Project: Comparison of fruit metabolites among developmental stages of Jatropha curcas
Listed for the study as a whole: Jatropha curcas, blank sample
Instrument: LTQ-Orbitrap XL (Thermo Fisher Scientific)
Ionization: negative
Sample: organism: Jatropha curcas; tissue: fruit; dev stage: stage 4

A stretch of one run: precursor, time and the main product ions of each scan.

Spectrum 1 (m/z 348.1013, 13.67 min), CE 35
Peak m/z	Int.
207.037	999
304.066	825

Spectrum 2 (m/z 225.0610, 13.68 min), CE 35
Peak m/z	Int.
178.957	999

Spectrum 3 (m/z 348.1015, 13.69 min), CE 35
Peak m/z	Int.
207.042	999
304.069	770

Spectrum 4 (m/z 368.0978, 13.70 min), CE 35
Peak m/z	Int.
160.135	87
162.078	159
206.037	999

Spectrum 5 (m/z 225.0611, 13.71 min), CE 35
Peak m/z	Int.
179.020	999

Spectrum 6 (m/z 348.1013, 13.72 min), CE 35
Peak m/z	Int.
207.038	999
304.039	758

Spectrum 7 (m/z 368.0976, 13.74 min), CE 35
Peak m/z	Int.
160.101	95
162.143	160
206.021	999

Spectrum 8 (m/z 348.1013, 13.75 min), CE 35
Peak m/z	Int.
207.031	999
304.105	824

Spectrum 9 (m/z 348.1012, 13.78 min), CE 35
Peak m/z	Int.
207.028	999
304.142	821

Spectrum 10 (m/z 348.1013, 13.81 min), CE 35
Peak m/z	Int.
207.050	999
304.025	795

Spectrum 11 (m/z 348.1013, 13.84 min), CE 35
Peak m/z	Int.
207.055	999
302.214	33
304.036	799

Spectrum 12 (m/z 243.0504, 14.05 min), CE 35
Peak m/z	Int.
87.004	999
111.063	385
154.964	38

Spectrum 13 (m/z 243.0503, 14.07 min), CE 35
Peak m/z	Int.
86.968	999
111.067	372
154.997	38

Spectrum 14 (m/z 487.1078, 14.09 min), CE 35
Peak m/z	Int.
243.004	999

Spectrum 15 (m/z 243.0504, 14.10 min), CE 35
Peak m/z	Int.
86.989	999
111.032	374
155.057	44

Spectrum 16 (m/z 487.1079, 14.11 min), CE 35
Peak m/z	Int.
242.993	999

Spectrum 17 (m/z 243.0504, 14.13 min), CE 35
Peak m/z	Int.
86.961	999
111.019	407
155.070	52

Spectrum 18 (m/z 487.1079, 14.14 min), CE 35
Peak m/z	Int.
242.981	999

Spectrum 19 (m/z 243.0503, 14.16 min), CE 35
Peak m/z	Int.
87.088	999
111.043	380
155.056	49

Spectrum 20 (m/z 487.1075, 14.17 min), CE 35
Peak m/z	Int.
242.977	999

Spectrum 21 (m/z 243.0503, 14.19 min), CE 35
Peak m/z	Int.
87.005	999
111.027	424
155.076	47

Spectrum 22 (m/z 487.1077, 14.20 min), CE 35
Peak m/z	Int.
243.042	999

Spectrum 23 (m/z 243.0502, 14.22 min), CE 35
Peak m/z	Int.
86.994	999
111.078	358
155.086	45

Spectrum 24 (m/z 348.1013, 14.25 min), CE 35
Peak m/z	Int.
207.019	999
302.220	44
304.037	802

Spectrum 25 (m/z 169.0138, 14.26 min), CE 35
Peak m/z	Int.
124.980	999

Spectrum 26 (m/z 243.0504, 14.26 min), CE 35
Peak m/z	Int.
87.083	999
111.091	406
155.174	84

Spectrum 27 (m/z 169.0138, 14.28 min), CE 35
Peak m/z	Int.
125.011	999

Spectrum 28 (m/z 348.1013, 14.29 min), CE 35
Peak m/z	Int.
207.038	999
302.167	44
304.053	842

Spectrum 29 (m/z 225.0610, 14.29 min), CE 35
Peak m/z	Int.
178.970	999

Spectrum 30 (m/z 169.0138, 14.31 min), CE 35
Peak m/z	Int.
125.029	999

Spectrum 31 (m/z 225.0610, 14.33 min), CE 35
Peak m/z	Int.
178.984	999

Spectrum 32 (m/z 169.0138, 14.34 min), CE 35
Peak m/z	Int.
125.041	999

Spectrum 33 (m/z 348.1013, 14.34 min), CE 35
Peak m/z	Int.
207.148	999
304.051	844

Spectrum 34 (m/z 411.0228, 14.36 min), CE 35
Peak m/z	Int.
169.038	110
241.023	999
331.107	94
367.110	32

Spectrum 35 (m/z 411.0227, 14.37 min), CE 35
Peak m/z	Int.
169.036	117
241.018	999
331.097	88
367.109	32

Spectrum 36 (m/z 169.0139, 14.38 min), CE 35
Peak m/z	Int.
125.016	999

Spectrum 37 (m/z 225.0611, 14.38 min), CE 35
Peak m/z	Int.
179.021	999

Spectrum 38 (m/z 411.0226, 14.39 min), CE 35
Peak m/z	Int.
169.020	112
241.036	999
331.053	87
367.093	31

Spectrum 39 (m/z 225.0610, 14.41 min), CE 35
Peak m/z	Int.
179.068	999

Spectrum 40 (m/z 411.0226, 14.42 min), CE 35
Peak m/z	Int.
169.033	108
241.012	999
331.022	99
367.108	37

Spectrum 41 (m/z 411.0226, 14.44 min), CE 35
Peak m/z	Int.
169.016	106
170.101	100
240.983	999
241.997	983
332.087	179
368.076	54
394.143	36

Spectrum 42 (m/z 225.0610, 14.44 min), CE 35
Peak m/z	Int.
179.061	999

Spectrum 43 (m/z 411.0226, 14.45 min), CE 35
Peak m/z	Int.
169.074	112
241.014	999
331.033	89

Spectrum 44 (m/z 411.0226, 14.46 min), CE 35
Peak m/z	Int.
168.972	101
170.154	104
241.075	999
242.025	878
332.074	159
367.947	48
394.021	38

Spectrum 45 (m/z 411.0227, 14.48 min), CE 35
Peak m/z	Int.
169.008	98
240.992	999
331.086	91

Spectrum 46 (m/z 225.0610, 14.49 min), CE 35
Peak m/z	Int.
178.964	999
181.014	36

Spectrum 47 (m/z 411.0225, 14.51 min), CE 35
Peak m/z	Int.
169.048	106
241.010	999
331.122	90

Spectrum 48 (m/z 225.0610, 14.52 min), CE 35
Peak m/z	Int.
179.011	999
181.006	82

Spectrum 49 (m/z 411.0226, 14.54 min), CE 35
Peak m/z	Int.
169.107	118
240.977	999
331.080	93
367.064	32

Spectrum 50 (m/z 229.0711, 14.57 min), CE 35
Peak m/z	Int.
196.992	999

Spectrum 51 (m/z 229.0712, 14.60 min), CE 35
Peak m/z	Int.
197.032	999

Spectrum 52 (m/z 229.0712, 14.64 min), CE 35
Peak m/z	Int.
197.018	999

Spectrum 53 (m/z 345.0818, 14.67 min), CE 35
Peak m/z	Int.
183.087	126
299.071	999

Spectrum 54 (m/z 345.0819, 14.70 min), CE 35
Peak m/z	Int.
182.977	227
299.001	999

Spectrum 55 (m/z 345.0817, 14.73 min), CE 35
Peak m/z	Int.
168.079	35
182.966	330
298.983	999

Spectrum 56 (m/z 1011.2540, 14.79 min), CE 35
Peak m/z	Int.
407.177	126
551.207	120
569.068	208
595.123	214
721.025	548
723.048	399
840.923	999
858.921	190
884.968	246
993.061	102

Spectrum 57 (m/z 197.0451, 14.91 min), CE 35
Peak m/z	Int.
153.040	999

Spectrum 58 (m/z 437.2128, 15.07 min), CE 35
Peak m/z	Int.
218.114	999

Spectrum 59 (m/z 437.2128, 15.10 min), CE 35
Peak m/z	Int.
218.111	999

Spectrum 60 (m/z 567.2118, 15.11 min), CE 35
Peak m/z	Int.
207.153	138
218.066	999
304.089	117
348.107	211
